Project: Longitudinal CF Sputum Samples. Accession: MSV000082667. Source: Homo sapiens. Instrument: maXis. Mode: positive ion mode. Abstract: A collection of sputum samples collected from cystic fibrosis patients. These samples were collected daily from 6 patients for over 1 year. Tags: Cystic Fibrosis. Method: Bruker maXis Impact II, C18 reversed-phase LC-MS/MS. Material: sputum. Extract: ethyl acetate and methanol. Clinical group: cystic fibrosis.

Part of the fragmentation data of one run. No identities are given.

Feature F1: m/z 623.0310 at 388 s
strong (>30%): 477.985 540.003 623.028
medium (5-30%): 123.034 191.956 251.123 353.155 393.973 475.995 558.020

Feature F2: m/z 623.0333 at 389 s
strong (>30%): 393.977 477.994 540.008 558.018 623.027
medium (5-30%): 137.055 237.113 311.148 415.972 475.978

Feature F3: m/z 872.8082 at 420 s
strong (>30%): 101.069 120.077 129.101 187.144 215.138 284.123 343.199
medium (5-30%): 84.039 419.193 447.189

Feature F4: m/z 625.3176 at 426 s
strong (>30%): 622.030
medium (5-30%): 123.039 137.053 223.091 253.104 413.971 477.990 540.006 558.017 623.034

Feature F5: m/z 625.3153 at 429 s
strong (>30%): 622.031
medium (5-30%): 123.040 209.077 309.164 311.147 540.005 541.008 558.011 623.030 623.301

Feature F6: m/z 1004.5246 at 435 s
strong (>30%): 101.068 136.073 187.143 215.139 283.129 284.126 343.200 447.187
medium (5-30%): 84.040 267.119

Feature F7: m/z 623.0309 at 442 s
strong (>30%): 123.039 477.991 540.011 558.010 623.032
medium (5-30%): 265.106 279.127 361.274 413.981 455.986

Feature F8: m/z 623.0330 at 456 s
strong (>30%): 123.040 393.971 540.005
medium (5-30%): 123.078 125.018 351.187 351.957 477.986 558.017 559.011

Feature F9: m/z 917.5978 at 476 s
strong (>30%): 339.291 438.298 480.310 789.982
medium (5-30%): 193.082 340.293 481.314 482.360 483.366 677.976

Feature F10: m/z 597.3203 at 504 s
strong (>30%): 341.307
medium (5-30%): 123.039 155.009 165.053 195.101 197.074 209.075 237.110 323.145 335.072

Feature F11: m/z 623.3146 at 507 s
strong (>30%): 123.039 125.021 184.074 253.103 393.972 475.996 477.224 540.011 541.015 558.025

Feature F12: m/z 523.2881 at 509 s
strong (>30%): 104.103 184.073
medium (5-30%): 86.092 124.996 185.076 341.306
weak (<5%): 258.112 506.364

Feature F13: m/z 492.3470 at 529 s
strong (>30%): 320.332 338.345
medium (5-30%): 81.067 97.060 123.039 321.336 322.339 418.315 474.336 492.349

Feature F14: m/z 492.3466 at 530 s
strong (>30%): 320.333
medium (5-30%): 84.077 109.098 123.039 155.007 321.336 338.342 339.348 418.310 492.345

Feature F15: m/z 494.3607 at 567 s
strong (>30%): 322.347 323.350
medium (5-30%): 155.007 193.083 251.127 309.132 340.362 341.365 420.321 494.364

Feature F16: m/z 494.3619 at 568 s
strong (>30%): 322.349
medium (5-30%): 84.076 155.009 323.351 340.358 494.365
weak (<5%): 83.079 98.978 341.363 420.322

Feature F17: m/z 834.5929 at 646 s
strong (>30%): 184.072 236.237 264.269 492.480
medium (5-30%): 123.038 237.242 254.246 265.269 282.280 493.483

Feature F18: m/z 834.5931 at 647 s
strong (>30%): 184.073 236.237 264.269 492.477
medium (5-30%): 123.039 237.240 254.247 265.274 282.278 493.483

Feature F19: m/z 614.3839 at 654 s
strong (>30%): 138.053 264.269 265.273
medium (5-30%): 123.040 126.051 144.063 168.062 252.268 282.279 520.506

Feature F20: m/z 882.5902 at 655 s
strong (>30%): 184.072 882.590
medium (5-30%): 123.037 185.073 193.083 283.017
weak (<5%): 124.997 138.053 223.094 237.107

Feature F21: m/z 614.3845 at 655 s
strong (>30%): 138.053 264.269
medium (5-30%): 96.041 126.052 144.063 168.065 204.087 252.271 265.271 282.281

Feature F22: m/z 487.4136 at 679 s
strong (>30%): 487.415
medium (5-30%): 123.039 209.081 485.399
weak (<5%): 97.062 109.098 183.059 223.092 255.121 401.300

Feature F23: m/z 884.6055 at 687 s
strong (>30%): 884.608
medium (5-30%): 184.071
weak (<5%): 123.041 137.054 185.075 209.079 223.093 253.109 365.104 627.540

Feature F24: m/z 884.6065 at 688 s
strong (>30%): 884.607
medium (5-30%): 184.072
weak (<5%): 123.040 137.052 183.058 209.079 237.108 251.124 365.107 722.551

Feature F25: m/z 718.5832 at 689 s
strong (>30%): 184.072
medium (5-30%): 264.267 282.283 300.290 538.520 539.523 556.533
weak (<5%): 123.039 124.996 185.076

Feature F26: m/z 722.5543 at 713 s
strong (>30%): 184.072 722.553
medium (5-30%): 123.038 137.056 185.077
weak (<5%): 120.961 181.084 255.119 341.157 361.275

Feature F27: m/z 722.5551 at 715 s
strong (>30%): 184.072 722.556
medium (5-30%): 137.053 185.079
weak (<5%): 123.042 164.004 179.068 237.107 361.274 379.173

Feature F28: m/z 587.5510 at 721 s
strong (>30%): 587.550
medium (5-30%): 123.039 137.055 193.084 195.096 209.080 255.120 329.149 529.461 585.487

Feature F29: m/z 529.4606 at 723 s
strong (>30%): 529.460
medium (5-30%): 123.038 137.053 181.084 193.084 209.076 239.127 255.124 267.119 527.444

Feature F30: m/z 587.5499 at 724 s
strong (>30%): 587.551
medium (5-30%): 123.039 181.084 183.062 195.099 209.079 255.121 279.121 329.160 585.487

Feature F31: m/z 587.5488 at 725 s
strong (>30%): 587.549
medium (5-30%): 123.039 137.056 181.081 193.081 193.121 255.120 311.148 329.160 585.484

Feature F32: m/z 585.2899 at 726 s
strong (>30%): 123.039 137.054 181.082 193.083 195.099 237.111 255.121 311.145 329.156 341.161

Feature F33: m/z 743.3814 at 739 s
strong (>30%): 184.072
medium (5-30%): 123.040 137.056 181.084 195.101 237.112 255.118 605.553 606.554
weak (<5%): 209.077

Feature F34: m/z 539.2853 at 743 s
strong (>30%): 123.039 262.253
medium (5-30%): 181.082 193.080 195.097 223.093 237.111 255.123 263.258 295.158

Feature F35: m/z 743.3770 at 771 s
strong (>30%): 184.072
medium (5-30%): 123.039 137.056 181.083 193.081 197.080 209.080 237.110 381.190 605.549

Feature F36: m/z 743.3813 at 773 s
strong (>30%): 123.038 184.071
medium (5-30%): 137.055 195.100 209.077 223.092 237.109 255.120 605.556 741.606

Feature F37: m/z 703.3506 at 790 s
strong (>30%): 184.072
medium (5-30%): 123.039 137.055 193.085 195.096 209.079 255.118 329.157 339.292 341.159

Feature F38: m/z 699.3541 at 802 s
strong (>30%): 181.082 184.072
medium (5-30%): 123.039 137.056 193.081 197.076 209.078 255.117 295.154 329.158

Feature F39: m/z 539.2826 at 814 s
strong (>30%): 282.280
medium (5-30%): 123.039 181.085 193.082 195.099 281.297 283.283 295.158 299.308
weak (<5%): 237.109

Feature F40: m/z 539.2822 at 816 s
strong (>30%): 282.280
medium (5-30%): 123.038 181.081 193.085 223.096 237.109 251.124 281.294 283.282 299.307

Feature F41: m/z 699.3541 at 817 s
strong (>30%): 123.039 184.072
medium (5-30%): 137.056 193.084 211.093 237.111 253.106 255.124 385.179 697.575

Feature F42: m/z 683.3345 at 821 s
strong (>30%): 123.039 137.056 181.081 193.083 197.076 237.107 255.121 323.145 341.158 369.189

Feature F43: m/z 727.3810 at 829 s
strong (>30%): 542.495 685.435 686.443
medium (5-30%): 123.037 137.055 181.083 195.100 255.122 329.156 687.439

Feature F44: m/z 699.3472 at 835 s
strong (>30%): 123.039 184.072
medium (5-30%): 121.060 137.055 193.082 209.076 221.117 237.110 255.119 267.121

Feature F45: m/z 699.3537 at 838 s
strong (>30%): 184.072
medium (5-30%): 123.039 137.054 181.082 195.100 209.080 223.092 267.118 339.294 383.209

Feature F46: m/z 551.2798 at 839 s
strong (>30%): 123.039 165.051 197.079 223.092 279.121
medium (5-30%): 237.107 251.125 255.121 293.168 307.153
